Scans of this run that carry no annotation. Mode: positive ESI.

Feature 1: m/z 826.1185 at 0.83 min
188.0700 [34.2]
205.0965 [7.4]
622.0286 [100.0]
623.0316 [13.1]

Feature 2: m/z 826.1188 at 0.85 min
188.0698 [32.1]
205.0967 [8.8]
622.0284 [100.0]
623.0314 [13.5]

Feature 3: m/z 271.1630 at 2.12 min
82.0670 [6.5]
94.0649 [4.8]
98.0983 [6.7]
101.0594 [9.3]
105.0696 [5.6]
108.0426 [5.7]
108.0813 [5.0]
126.0930 [12.2]
136.0779 [5.5]
139.0742 [4.9]
142.9989 [4.8]
152.0731 [10.6]
154.0822 [13.7]
158.1169 [5.6]
166.0930 [6.9]
168.0428 [6.7]
171.1125 [10.0]
179.0437 [5.6]
180.0825 [5.7]
203.0345 [5.4]
205.0764 [5.2]
206.0691 [4.9]
210.9409 [8.1]
216.1204 [6.0]
271.1642 [100.0]

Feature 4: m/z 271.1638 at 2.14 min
80.0522 [5.0]
92.0553 [3.6]
94.0628 [3.7]
102.0853 [4.2]
108.0418 [4.9]
110.0597 [6.5]
118.0504 [4.3]
124.0570 [4.9]
126.0853 [3.5]
133.0804 [5.7]
136.0765 [17.5]
148.0721 [3.8]
154.0819 [4.3]
164.1077 [3.8]
166.9790 [4.2]
171.1145 [4.9]
177.0031 [4.1]
193.0860 [3.8]
200.0047 [3.7]
201.0854 [3.8]
210.1133 [3.7]
211.1592 [4.3]
218.1321 [4.9]
245.0493 [3.6]
253.1483 [3.7]
257.1084 [4.4]
269.1843 [3.9]
271.1642 [100.0]

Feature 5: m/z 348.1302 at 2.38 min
132.0440 [40.0]
137.0457 [18.0]
181.0738 [8.6]
193.0803 [9.6]
194.0920 [9.7]
195.0540 [15.3]
210.0769 [10.0]
210.0946 [11.8]
211.0852 [38.6]
212.0883 [11.5]
216.1148 [19.4]
219.0895 [12.9]
223.0826 [13.5]
224.1019 [8.5]
239.0807 [8.2]
244.1071 [51.8]
245.1112 [29.5]
265.0991 [16.6]
283.1114 [27.1]
293.0943 [23.3]
301.1156 [23.4]
311.1009 [24.8]
312.0887 [9.5]
329.1127 [11.1]
330.1167 [68.0]
331.1284 [19.0]
332.1310 [9.0]
348.1309 [100.0]

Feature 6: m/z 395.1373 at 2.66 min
99.0414 [16.6]
117.0550 [12.9]
120.0790 [8.3]
124.0857 [11.1]
129.0989 [8.6]
156.0111 [43.4]
161.0718 [10.1]
162.0547 [11.0]
172.1088 [9.9]
174.0910 [9.6]
176.1047 [8.4]
180.0982 [9.0]
186.0340 [22.2]
191.0921 [9.4]
192.1011 [9.4]
204.0448 [65.0]
204.1069 [12.4]
205.0508 [10.4]
206.0826 [12.8]
208.0933 [10.0]
210.1119 [21.3]
211.1367 [8.1]
224.0941 [11.0]
254.0487 [13.8]
272.0569 [22.3]
283.1659 [25.9]
313.0965 [9.1]
395.1413 [100.0]

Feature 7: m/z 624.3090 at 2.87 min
477.9895 [4.7]
540.0051 [12.2]
558.0165 [4.0]
622.0280 [100.0]

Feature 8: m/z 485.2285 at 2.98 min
116.0726 [6.3]
180.1001 [40.5]
181.1070 [20.4]
182.1163 [25.3]
244.1345 [21.0]
245.1660 [10.2]
257.1631 [10.4]
294.1480 [21.4]
295.1550 [52.6]
296.1663 [13.6]
298.1455 [13.3]
305.1915 [10.0]
316.1740 [9.2]
317.1882 [15.8]
329.1831 [14.3]
349.1905 [6.7]
350.2021 [26.4]
363.2086 [19.9]
405.2188 [8.9]
408.2032 [17.7]
409.2128 [7.3]
421.2173 [10.5]
423.2259 [100.0]
424.2327 [27.6]
425.2303 [6.9]
439.2243 [10.1]
440.2272 [9.3]
467.2153 [14.0]

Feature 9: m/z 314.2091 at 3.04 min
130.0637 [8.1]
138.0934 [4.2]
149.0573 [10.6]
153.0320 [4.8]
160.9883 [4.8]
172.1072 [100.0]
214.1162 [4.5]
283.1060 [4.2]
296.1595 [5.1]
314.2072 [60.1]

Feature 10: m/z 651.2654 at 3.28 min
158.0929 [6.2]
171.1151 [6.2]
211.0959 [7.5]
215.0795 [9.2]
229.1662 [7.6]
237.1284 [6.1]
261.1209 [16.5]
262.1224 [5.9]
267.1432 [6.2]
273.1205 [7.5]
285.1312 [9.2]
292.0862 [6.2]
303.1337 [57.1]
304.1332 [22.7]
321.1447 [100.0]
322.1464 [14.5]
327.1175 [6.4]
337.1304 [8.1]
412.1198 [6.1]
413.1915 [6.3]
419.6765 [5.8]
447.1172 [6.5]
449.2015 [6.1]
453.0379 [6.6]
527.2135 [7.1]
551.3947 [6.4]
602.0533 [7.2]
622.0176 [9.5]

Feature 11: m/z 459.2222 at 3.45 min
136.0748 [20.1]
164.0700 [10.1]
165.0723 [10.8]
168.0785 [9.5]
173.0883 [11.4]
185.1072 [13.9]
193.0859 [7.0]
199.0876 [6.6]
209.0446 [7.1]
219.1579 [6.4]
228.0745 [10.0]
229.0751 [9.8]
243.0721 [6.8]
268.2096 [7.3]
271.0767 [11.4]
272.0788 [13.9]
281.1937 [6.5]
286.1646 [6.3]
291.1422 [7.7]
297.0597 [7.1]
314.0871 [27.0]
315.0905 [7.5]
316.0856 [7.6]
323.1464 [10.3]
327.1814 [9.1]
332.0982 [100.0]
333.1024 [17.6]
413.7475 [7.7]

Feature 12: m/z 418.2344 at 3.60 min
115.0567 [7.6]
130.0763 [20.6]
132.0833 [7.7]
162.0930 [7.8]
166.0873 [12.5]
176.0977 [11.7]
179.1072 [15.3]
193.0960 [83.4]
194.0826 [9.5]
205.0947 [23.0]
206.0903 [9.8]
207.1135 [7.4]
231.1098 [8.0]
243.0927 [7.4]
249.1600 [83.6]
258.1140 [11.3]
263.1693 [7.8]
273.1604 [11.6]
275.1326 [10.6]
279.1425 [8.7]
293.1483 [49.1]
294.1569 [100.0]
295.1603 [14.2]
303.1759 [8.5]
312.1390 [14.8]
319.1606 [7.4]
402.2951 [7.4]
418.2398 [32.1]

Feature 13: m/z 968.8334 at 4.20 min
116.0701 [5.8]
167.0823 [6.6]
180.1045 [6.4]
211.1496 [6.7]
214.1207 [5.3]
217.1178 [100.0]
218.1223 [10.3]
282.1884 [5.9]
296.1194 [5.4]
297.1060 [11.8]
298.1757 [6.5]
313.1557 [7.7]
331.1560 [14.0]
353.1442 [5.7]
355.1618 [6.1]
369.2159 [5.7]
370.2155 [5.3]
429.2417 [5.4]
453.2509 [6.3]
464.1318 [5.5]
499.2813 [6.5]
629.3624 [11.0]
658.8411 [5.8]
659.3051 [6.0]
837.9135 [7.2]
856.5286 [6.2]
856.8106 [5.3]
857.5334 [6.6]

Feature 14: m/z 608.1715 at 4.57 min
110.0700 [2.3]
124.0759 [2.8]
132.1007 [1.9]
180.1023 [8.7]
205.0972 [2.1]
216.0821 [2.2]
223.1070 [2.0]
244.1287 [2.0]
278.1120 [1.9]
284.1268 [2.2]
301.1684 [2.7]
303.1017 [2.1]
303.1757 [2.5]
342.1332 [1.9]
492.1213 [2.9]
505.1357 [2.8]
527.2601 [2.0]
533.1344 [3.3]
541.3098 [2.0]
549.1559 [34.8]
550.1589 [8.6]
562.1589 [2.3]
565.1524 [4.6]
566.1533 [2.6]
593.1499 [2.3]
606.1745 [4.9]
606.3550 [2.0]
608.1700 [100.0]

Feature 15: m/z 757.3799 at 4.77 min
110.0689 [11.4]
129.1035 [9.0]
217.1062 [6.9]
268.1313 [100.0]
269.1376 [15.1]
270.1434 [10.2]
280.1332 [38.7]
281.1318 [18.2]
301.1535 [56.2]
302.1564 [13.6]
303.1702 [22.0]
343.1646 [39.2]
344.1708 [37.7]
345.1729 [10.7]
395.2294 [17.0]
403.2041 [11.1]
445.2115 [16.3]
468.2530 [11.6]
469.2575 [12.8]
478.2335 [8.0]
568.2789 [10.9]
569.2822 [7.6]
570.2872 [8.3]
591.3129 [9.5]
593.3286 [19.1]
594.3312 [10.2]
630.2710 [7.3]
632.2869 [8.7]

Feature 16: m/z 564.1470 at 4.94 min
446.1228 [5.1]
493.3052 [3.0]
503.1404 [5.2]
505.1319 [64.3]
506.1353 [17.5]
507.1315 [3.1]
561.3432 [3.0]
562.1492 [6.6]
562.3393 [2.8]
564.1439 [100.0]

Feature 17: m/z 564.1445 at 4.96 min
211.1463 [3.6]
215.1420 [3.9]
446.1216 [4.1]
503.1415 [6.4]
505.1329 [70.1]
506.1327 [16.7]
507.1352 [5.5]
544.3410 [3.3]
547.3038 [4.8]
561.3009 [2.9]
561.3389 [3.5]
562.1506 [4.6]
564.1434 [100.0]

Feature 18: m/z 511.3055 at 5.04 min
86.1174 [7.8]
91.0536 [5.7]
135.0796 [7.4]
147.0776 [7.0]
149.0917 [11.5]
159.1177 [6.4]
168.0820 [6.8]
187.1499 [5.7]
197.1353 [7.8]
199.1315 [6.1]
251.1183 [7.0]
275.2024 [5.7]
297.1481 [9.2]
306.2356 [6.3]
311.1189 [5.7]
323.0422 [6.2]
326.1843 [5.8]
354.2050 [6.9]
365.0930 [5.7]
387.2383 [7.1]
403.2563 [6.6]
406.7520 [6.0]
420.3051 [8.4]
441.2871 [7.3]
459.3191 [14.6]
491.0132 [5.9]
509.2873 [10.6]
511.2994 [100.0]

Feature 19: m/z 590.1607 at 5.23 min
472.1358 [2.5]
529.1479 [2.6]
531.1479 [46.9]
532.1531 [11.4]
533.1512 [3.3]
581.2949 [1.9]
588.1657 [6.9]
590.1603 [100.0]

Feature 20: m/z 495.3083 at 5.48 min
105.0767 [7.6]
107.0853 [9.7]
147.1123 [8.1]
149.0928 [8.8]
169.1031 [6.0]
173.1315 [13.6]
187.1502 [6.2]
189.1677 [5.9]
209.9994 [7.1]
231.1347 [6.0]
233.0532 [7.0]
235.0985 [5.9]
242.0732 [6.8]
249.1140 [10.4]
296.6989 [7.3]
297.1868 [7.1]
301.1832 [7.1]
304.0855 [6.1]
337.1213 [6.2]
339.1780 [7.3]
341.0024 [6.7]
353.1646 [6.6]
366.2302 [6.2]
367.1323 [6.6]
410.2115 [6.3]
452.2077 [6.3]
493.2997 [9.3]
495.3106 [100.0]

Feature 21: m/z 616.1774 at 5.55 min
162.0534 [4.3]
355.2601 [3.0]
498.1477 [3.2]
555.1705 [3.7]
557.1641 [46.7]
558.1660 [13.3]
559.1647 [2.7]
614.1860 [5.1]
616.1757 [100.0]

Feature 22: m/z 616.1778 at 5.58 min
498.1487 [3.8]
555.1620 [3.3]
557.1638 [44.8]
558.1653 [16.2]
559.1699 [3.3]
614.1837 [5.9]
616.1759 [100.0]

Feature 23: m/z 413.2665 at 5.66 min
84.0798 [5.5]
94.0756 [7.2]
119.0847 [6.6]
145.1032 [6.9]
153.0735 [5.3]
159.0614 [5.8]
162.0882 [6.4]
175.1418 [5.6]
204.0961 [5.1]
211.1468 [9.5]
227.1456 [5.1]
231.0220 [5.2]
246.0589 [5.9]
247.1062 [6.0]
274.0452 [6.5]
288.7921 [5.5]
295.2365 [5.3]
298.1455 [6.0]
304.0318 [6.3]
329.2042 [5.5]
335.1892 [13.7]
337.1184 [5.2]
365.1188 [5.1]
396.1913 [6.3]
398.2618 [5.3]
399.1843 [8.1]
411.3248 [5.4]
413.2649 [100.0]

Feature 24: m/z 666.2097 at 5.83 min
109.0988 [4.3]
266.1230 [4.3]
438.9669 [4.9]
516.2205 [4.6]
523.1511 [4.7]
525.1390 [9.5]
526.1447 [10.0]
575.1846 [7.1]
589.1990 [4.8]
620.1809 [4.4]
621.1963 [5.4]
622.0239 [33.5]
623.1880 [5.0]
648.2004 [100.0]
649.1989 [41.0]
650.2048 [29.7]
651.1940 [12.9]
666.2088 [39.9]

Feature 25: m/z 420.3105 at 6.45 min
93.0871 [9.7]
98.0661 [9.3]
123.0452 [18.4]
131.0489 [15.6]
132.0524 [10.5]
137.0567 [9.9]
146.0586 [13.7]
147.0434 [29.9]
149.0619 [34.8]
161.0583 [55.5]
163.0618 [8.7]
164.0693 [13.9]
165.0549 [19.3]
175.0751 [19.2]
176.0771 [8.1]
189.0901 [19.9]
193.0513 [38.3]
195.0660 [12.1]
349.3215 [8.7]
357.2802 [25.7]
361.2831 [9.4]
374.3061 [100.0]
375.2182 [8.3]
375.3076 [24.2]
375.3445 [8.4]
376.3186 [17.5]
418.2449 [7.8]
420.3096 [70.8]

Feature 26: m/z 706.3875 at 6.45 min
111.1224 [8.5]
138.1474 [8.9]
147.1174 [6.4]
153.0137 [7.5]
173.1343 [7.5]
191.1176 [6.8]
194.1287 [6.6]
249.1459 [7.0]
257.9373 [7.2]
267.1124 [7.4]
313.2778 [7.0]
330.6653 [6.6]
340.1362 [6.9]
341.2591 [6.2]
349.2231 [6.4]
371.2324 [6.5]
376.2017 [6.5]
417.1721 [6.3]
461.2662 [7.4]
472.2278 [7.0]
481.2499 [6.6]
508.0442 [6.3]
537.2764 [6.9]
548.2482 [9.7]
549.3218 [7.4]
622.0338 [10.0]
629.2979 [7.2]
706.3925 [100.0]

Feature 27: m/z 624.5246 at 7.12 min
323.2552 [4.7]
540.0062 [12.0]
622.0281 [100.0]

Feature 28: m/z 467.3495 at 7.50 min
85.0647 [6.5]
102.0928 [4.6]
115.0300 [5.0]
123.1265 [5.4]
135.1147 [4.7]
151.0743 [6.1]
158.9969 [4.0]
159.1194 [7.5]
200.1607 [4.5]
206.1702 [4.1]
234.1892 [5.9]
245.2146 [4.2]
254.1423 [5.9]
268.2718 [4.3]
311.2957 [29.6]
312.2945 [6.9]
328.3202 [21.0]
347.2166 [4.8]
367.8009 [4.6]
368.3540 [58.7]
369.3598 [4.3]
394.3627 [6.1]
410.3468 [6.1]
413.2703 [5.1]
432.2905 [4.1]
464.3222 [7.8]
465.3354 [6.6]
467.3480 [100.0]

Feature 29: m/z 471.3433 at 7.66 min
111.0409 [4.0]
133.1007 [5.8]
135.1183 [3.8]
139.0749 [9.0]
139.1582 [4.5]
151.0779 [7.6]
151.1082 [4.0]
153.0807 [6.0]
159.1201 [5.5]
163.1458 [3.8]
165.0545 [4.1]
173.1358 [4.8]
174.0339 [3.5]
183.0313 [4.0]
183.9636 [4.0]
184.1155 [3.8]
188.1769 [4.0]
189.0147 [3.7]
191.1782 [5.5]
203.1827 [9.1]
213.0792 [5.1]
233.1310 [4.0]
288.9521 [4.2]
321.2758 [61.0]
322.2768 [19.1]
325.8034 [3.6]
366.3031 [4.0]
471.3411 [100.0]

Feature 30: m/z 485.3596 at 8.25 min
97.1001 [1.1]
137.0545 [1.5]
147.1116 [1.0]
163.0754 [1.9]
173.0482 [1.2]
187.0359 [24.2]
189.0056 [1.1]
189.1656 [1.1]
201.1620 [1.1]
202.9903 [1.0]
203.1735 [1.1]
205.0514 [1.7]
206.0577 [1.5]
208.9336 [1.2]
251.8927 [1.1]
263.0547 [2.3]
265.9023 [1.1]
314.2113 [1.2]
320.2113 [1.3]
331.2084 [1.1]
337.1281 [1.1]
404.8082 [1.2]
442.3390 [1.1]
467.3410 [2.2]
483.1630 [1.1]
483.3058 [4.7]
483.3495 [1.4]
485.3611 [100.0]

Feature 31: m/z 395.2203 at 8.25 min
116.9812 [19.5]
130.9994 [31.2]
145.0155 [19.0]
148.9591 [35.8]
149.0099 [16.7]
157.0145 [17.8]
158.9949 [15.6]
167.0352 [14.7]
170.9946 [35.3]
173.0099 [28.5]
174.9899 [100.0]
176.9842 [29.6]
177.0050 [22.7]
181.0534 [17.2]
185.0114 [14.2]
187.0232 [14.3]
189.0056 [82.4]
191.0009 [21.1]
191.0190 [16.5]
199.0230 [14.5]
203.0205 [19.3]
209.0848 [13.2]
217.0342 [16.8]
313.1673 [15.1]
327.1617 [12.0]
331.1754 [14.2]
349.1851 [11.7]
367.1986 [15.7]

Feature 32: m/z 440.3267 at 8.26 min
95.0872 [4.6]
104.0520 [8.8]
119.0818 [4.1]
135.1154 [5.3]
150.0583 [10.6]
158.0324 [4.6]
163.0083 [4.3]
163.0714 [4.1]
164.0851 [4.2]
167.0356 [8.2]
169.0162 [4.2]
176.0050 [4.4]
176.9843 [4.2]
190.0189 [4.2]
199.0692 [8.0]
206.0181 [4.4]
255.2109 [5.7]
257.8992 [4.9]
272.2439 [4.9]
293.1216 [4.5]
305.2876 [9.9]
313.1999 [4.6]
351.1592 [6.2]
368.2020 [4.4]
370.2017 [5.0]
393.1595 [4.6]
402.7310 [4.5]
440.3248 [100.0]

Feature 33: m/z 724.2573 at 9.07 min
101.0706 [6.5]
667.1945 [5.8]
683.2311 [100.0]
684.2380 [32.1]
685.2319 [52.0]
686.2347 [12.5]

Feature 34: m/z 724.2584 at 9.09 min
627.1602 [6.0]
667.1966 [7.4]
669.2116 [6.6]
683.2332 [100.0]
684.2377 [37.1]
685.2338 [55.2]
686.2320 [17.0]

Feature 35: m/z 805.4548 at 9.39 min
98.1040 [4.5]
283.1061 [5.6]
297.1246 [4.8]
299.1363 [100.0]
300.1419 [21.5]
446.7036 [5.4]
489.3108 [9.3]
490.3186 [4.6]
582.2443 [5.9]
787.4452 [10.8]
788.4348 [6.0]

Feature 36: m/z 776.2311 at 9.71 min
149.0450 [6.2]
167.0556 [9.1]
168.0527 [6.2]
223.0633 [22.5]
224.0690 [9.8]
225.0436 [11.8]
266.9966 [5.9]
281.0503 [15.7]
285.0067 [26.9]
287.0087 [7.3]
297.0825 [6.6]
299.0599 [51.2]
300.0647 [10.5]
304.0228 [5.3]
341.0136 [10.9]
355.0710 [100.0]
356.0715 [36.4]
357.0710 [14.9]
359.0284 [53.4]
360.0306 [20.0]
361.0273 [6.6]
371.0996 [41.1]
372.1015 [9.9]
373.0813 [16.5]
374.0805 [5.4]
429.0890 [14.4]
430.0896 [16.6]
445.1230 [8.0]

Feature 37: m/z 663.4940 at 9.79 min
107.0292 [2.7]
128.0283 [2.2]
142.9342 [2.7]
145.0599 [3.3]
178.1240 [2.0]
189.0754 [2.3]
230.0795 [2.1]
256.0197 [2.0]
284.8111 [4.5]
285.8159 [2.1]
319.2754 [2.0]
355.2561 [3.0]
362.1666 [2.3]
403.2566 [3.5]
404.2643 [2.2]
421.1824 [2.3]
421.2651 [14.4]
422.3042 [2.0]
429.3367 [2.1]
436.2919 [2.0]
537.0884 [2.3]
576.4583 [16.0]
577.4644 [9.8]
619.5099 [2.2]
622.0207 [6.5]
645.4861 [4.1]
646.5101 [2.0]
663.4950 [100.0]

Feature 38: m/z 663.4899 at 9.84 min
98.0961 [1.3]
128.0291 [3.8]
149.0640 [1.4]
184.9604 [1.7]
196.9122 [1.4]
235.0739 [1.8]
254.2128 [1.3]
334.2375 [5.4]
334.3126 [1.6]
335.2358 [3.2]
403.2573 [2.8]
421.2658 [19.7]
422.2719 [6.5]
435.2740 [3.9]
436.2802 [2.3]
530.4565 [2.7]
531.5027 [1.5]
543.5416 [1.3]
558.4438 [5.1]
559.4463 [1.8]
576.4073 [1.4]
576.4578 [15.9]
577.4576 [7.7]
578.4598 [2.4]
622.0305 [2.2]
645.4740 [3.8]
661.4052 [1.3]
663.4936 [100.0]

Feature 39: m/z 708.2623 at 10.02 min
333.0660 [5.3]
433.1190 [8.1]
651.2021 [10.1]
667.2375 [100.0]
667.7355 [6.7]
668.2389 [48.6]
668.7452 [6.6]
669.2322 [55.3]
670.2358 [10.0]
671.2152 [7.5]
685.2494 [9.5]
686.2515 [4.3]
687.2488 [5.5]

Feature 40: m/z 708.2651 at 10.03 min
433.1268 [5.5]
651.2076 [8.8]
653.2054 [4.8]
667.2352 [100.0]
667.7360 [4.4]
668.2398 [41.6]
668.7393 [9.0]
669.2359 [48.7]
670.2385 [10.9]
671.2208 [6.2]
685.2438 [7.0]
687.2366 [5.7]
708.2648 [5.5]

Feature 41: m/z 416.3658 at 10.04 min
80.9474 [4.6]
97.0625 [8.2]
117.0755 [4.9]
120.0033 [5.5]
121.0659 [5.4]
123.0808 [16.2]
135.0808 [7.0]
150.0657 [20.8]
151.0741 [100.0]
152.0833 [5.5]
152.1175 [5.7]
160.0853 [8.7]
162.0673 [14.6]
163.0761 [8.7]
177.0889 [24.8]
178.0995 [5.0]
179.1029 [5.5]
184.8889 [10.0]
191.1042 [41.7]
205.1239 [8.6]
219.1424 [4.7]
227.9166 [6.2]
233.0165 [5.2]
285.9368 [5.2]
369.2029 [5.5]
371.2264 [5.6]
401.1656 [4.8]
416.3673 [20.7]

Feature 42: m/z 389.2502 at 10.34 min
107.9641 [5.3]
149.0275 [6.2]
184.8909 [6.7]
219.0855 [5.1]
253.0200 [4.8]
387.2310 [21.0]
387.2633 [22.7]
389.2531 [100.0]

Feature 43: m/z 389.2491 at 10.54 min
109.1040 [5.8]
133.0300 [7.6]
135.0011 [7.6]
158.0135 [8.4]
204.9540 [5.5]
206.8725 [8.1]
207.9944 [5.9]
271.1542 [5.7]
299.0614 [6.5]
316.3012 [9.8]
343.3199 [5.9]
387.2340 [41.5]
389.2505 [100.0]

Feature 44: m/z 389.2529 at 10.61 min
110.9798 [5.9]
120.0035 [5.0]
185.8877 [6.7]
196.8557 [6.4]
220.1492 [5.9]
285.8202 [6.7]
288.1659 [6.5]
387.2363 [23.0]
389.2515 [100.0]

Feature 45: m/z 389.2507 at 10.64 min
82.9474 [8.4]
90.9767 [4.8]
134.0141 [5.7]
162.0482 [6.0]
184.8879 [10.5]
196.9091 [4.7]
225.9964 [10.3]
282.0967 [5.5]
319.2530 [5.7]
354.3774 [6.0]
387.1958 [8.1]
387.2367 [21.3]
389.2514 [100.0]

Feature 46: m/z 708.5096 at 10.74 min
439.2103 [21.9]
440.2037 [5.3]
495.2661 [100.0]
496.2703 [27.1]
551.3305 [81.5]
552.3290 [38.9]
553.3359 [17.3]
607.3893 [95.3]
608.3939 [37.9]
609.3976 [8.7]
621.4199 [5.5]
663.4517 [53.4]
664.4581 [27.5]
665.4656 [8.7]
706.1487 [22.2]
706.4845 [41.8]
706.8228 [19.2]

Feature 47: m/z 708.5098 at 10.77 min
439.2022 [15.8]
440.2025 [5.5]
495.2654 [95.9]
496.2701 [24.4]
497.2704 [5.8]
551.3276 [100.0]
552.3301 [31.0]
553.3334 [8.2]
607.3878 [75.6]
608.3918 [38.6]
609.4039 [4.8]
663.4529 [47.4]
664.4551 [19.6]
665.4545 [4.5]
706.1431 [5.8]
706.4829 [6.4]

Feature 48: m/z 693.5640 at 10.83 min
148.9241 [1.6]
161.0160 [1.9]
161.0430 [1.7]
165.0911 [2.5]
175.0381 [2.7]
190.9017 [4.0]
233.1965 [1.8]
241.1037 [2.4]
249.1408 [1.8]
268.9830 [1.7]
336.1878 [1.7]
353.2715 [6.7]
379.2900 [1.7]
384.9580 [2.0]
404.0800 [1.8]
491.9371 [1.7]
532.1295 [2.3]
572.5167 [1.8]
693.5635 [100.0]

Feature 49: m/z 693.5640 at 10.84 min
115.0336 [2.1]
129.9878 [1.9]
156.0748 [1.8]
176.0630 [1.6]
197.0307 [1.6]
256.8224 [2.5]
279.1484 [1.8]
283.0354 [1.6]
286.9936 [1.9]
333.0047 [2.0]
353.2616 [8.0]
354.2716 [1.7]
363.1897 [1.9]
370.7232 [1.6]
468.1539 [1.8]
525.3208 [2.3]
569.0369 [2.0]
693.5604 [100.0]

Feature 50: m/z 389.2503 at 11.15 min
94.0746 [7.6]
187.1481 [5.5]
191.0759 [6.6]
215.1197 [5.2]
303.0464 [5.1]
319.1902 [6.3]
387.2022 [12.0]
387.2345 [25.1]
387.2770 [7.4]
389.2518 [100.0]

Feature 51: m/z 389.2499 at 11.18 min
80.9632 [4.9]
120.0806 [5.0]
145.0222 [4.4]
162.0747 [4.0]
162.9957 [5.8]
165.0228 [6.2]
174.0503 [4.1]
176.0628 [4.8]
304.9778 [5.0]
342.1920 [5.3]
387.1973 [10.1]
387.2389 [18.6]
389.2491 [100.0]

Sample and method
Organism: Mus musculus
Acquired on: impact
Study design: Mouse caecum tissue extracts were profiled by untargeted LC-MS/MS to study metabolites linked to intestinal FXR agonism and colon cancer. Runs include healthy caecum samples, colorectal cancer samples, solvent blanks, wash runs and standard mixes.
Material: caecum tissue
Method: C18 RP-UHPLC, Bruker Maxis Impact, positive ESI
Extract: methanol-water (1:1)
Health: healthy
Data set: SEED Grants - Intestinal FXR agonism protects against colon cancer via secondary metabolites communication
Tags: SEED Grants, Mouse, GNPS, Metabolomics
